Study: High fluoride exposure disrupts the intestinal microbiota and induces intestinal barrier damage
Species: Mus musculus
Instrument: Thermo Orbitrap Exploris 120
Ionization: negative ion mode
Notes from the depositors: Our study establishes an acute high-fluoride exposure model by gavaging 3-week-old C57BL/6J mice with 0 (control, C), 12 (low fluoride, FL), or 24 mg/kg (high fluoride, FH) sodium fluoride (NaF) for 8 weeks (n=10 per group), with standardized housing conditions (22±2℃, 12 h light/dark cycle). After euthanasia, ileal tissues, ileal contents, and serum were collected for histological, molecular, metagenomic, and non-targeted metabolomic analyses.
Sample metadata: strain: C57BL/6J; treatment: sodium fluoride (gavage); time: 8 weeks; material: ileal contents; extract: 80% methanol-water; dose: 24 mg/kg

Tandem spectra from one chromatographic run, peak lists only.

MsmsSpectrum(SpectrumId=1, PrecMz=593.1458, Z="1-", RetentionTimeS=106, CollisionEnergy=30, mz=[98.0425,193.9790,218.9988,221.0134,237.0090,265.0039,323.0614,338.0717,367.0490,382.0622,384.0769], intensity=[30,33,320,268,46,954,86,153,163,93,999])

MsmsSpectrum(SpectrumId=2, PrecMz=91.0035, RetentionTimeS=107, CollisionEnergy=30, mz=[44.9981], intensity=[999])

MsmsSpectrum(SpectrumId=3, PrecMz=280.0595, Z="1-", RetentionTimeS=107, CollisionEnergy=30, mz=[51.1810,53.2734,55.2732,58.9662,100.9584,122.5145,216.6431,227.2986], intensity=[999,913,933,868,951,917,898,986])

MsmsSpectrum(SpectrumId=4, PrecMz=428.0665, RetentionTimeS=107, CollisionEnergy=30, mz=[126.9360,164.0710,171.9328,175.0089,198.9449,217.9905,218.9713,218.9981,220.0061,221.0139,237.0091,238.0169,245.0017,263.9949,265.0036,282.0068,290.0146,291.0064,292.0137,307.0234,309.0174,310.1039,338.0689,348.0865,383.0689,384.1520,400.0867,401.0799], intensity=[40,105,40,74,45,73,48,999,738,456,153,42,44,160,485,125,69,709,48,48,564,95,65,61,256,100,50,482])

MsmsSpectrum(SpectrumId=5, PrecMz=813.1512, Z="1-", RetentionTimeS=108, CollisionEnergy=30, mz=[164.0719,220.0064,263.9957,282.0068,291.0063,309.0166,383.0686,384.0700,385.0845,401.0794,402.0822,429.0752,548.1476], intensity=[36,157,158,90,370,242,471,41,40,999,47,145,99])

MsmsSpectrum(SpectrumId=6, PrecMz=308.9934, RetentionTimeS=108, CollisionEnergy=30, mz=[59.0137,89.0245,101.9408,127.9442,145.9304,164.0718,171.9336,217.9900,219.0144,220.0062,238.0167,263.9959,282.0066,291.1963], intensity=[33,45,279,48,332,34,104,42,31,999,128,437,305,31])

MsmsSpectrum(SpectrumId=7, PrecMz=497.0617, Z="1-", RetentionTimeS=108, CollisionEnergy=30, mz=[127.1286,220.0060,263.9960,266.0116,282.0067,291.0082,309.0164,383.0677,401.0790], intensity=[59,457,735,148,738,490,356,438,999])

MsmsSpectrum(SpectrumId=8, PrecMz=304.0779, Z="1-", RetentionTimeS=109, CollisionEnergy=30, mz=[61.9882], intensity=[999])

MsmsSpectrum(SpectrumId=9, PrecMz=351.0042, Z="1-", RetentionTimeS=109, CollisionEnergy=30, mz=[51.0041,141.9360,152.0881,164.0713,213.9451,261.0088,304.9964,323.0110], intensity=[109,935,93,999,133,759,234,220])

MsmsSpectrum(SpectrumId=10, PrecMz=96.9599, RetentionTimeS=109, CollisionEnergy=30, mz=[78.9589,96.9599], intensity=[37,999])

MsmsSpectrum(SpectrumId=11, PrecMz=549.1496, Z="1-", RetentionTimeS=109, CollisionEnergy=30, mz=[70.8841,164.0714,165.0750,179.0565,198.9456,218.9967,220.0054,221.0099,228.0403,246.0062,284.1230,291.0070,292.0089,301.1520,309.0171,310.0189,367.1631,383.0676,384.0735,384.1878,385.0750,385.1924,401.0788,402.0823,428.2141,504.2289], intensity=[71,407,133,103,72,75,516,208,65,76,113,999,766,98,766,508,107,239,342,223,90,128,366,645,103,89])

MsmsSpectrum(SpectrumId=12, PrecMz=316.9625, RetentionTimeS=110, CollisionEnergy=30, mz=[57.9756,58.9960,61.9883,75.0087,94.0204,103.9201,107.9069,136.9913,141.0124,151.0396,153.8995,168.0302,243.0135,253.9676,271.0089,272.0051,289.0198,290.0139,316.9604], intensity=[72,64,176,54,37,50,999,133,220,61,57,93,42,51,116,51,108,47,84])
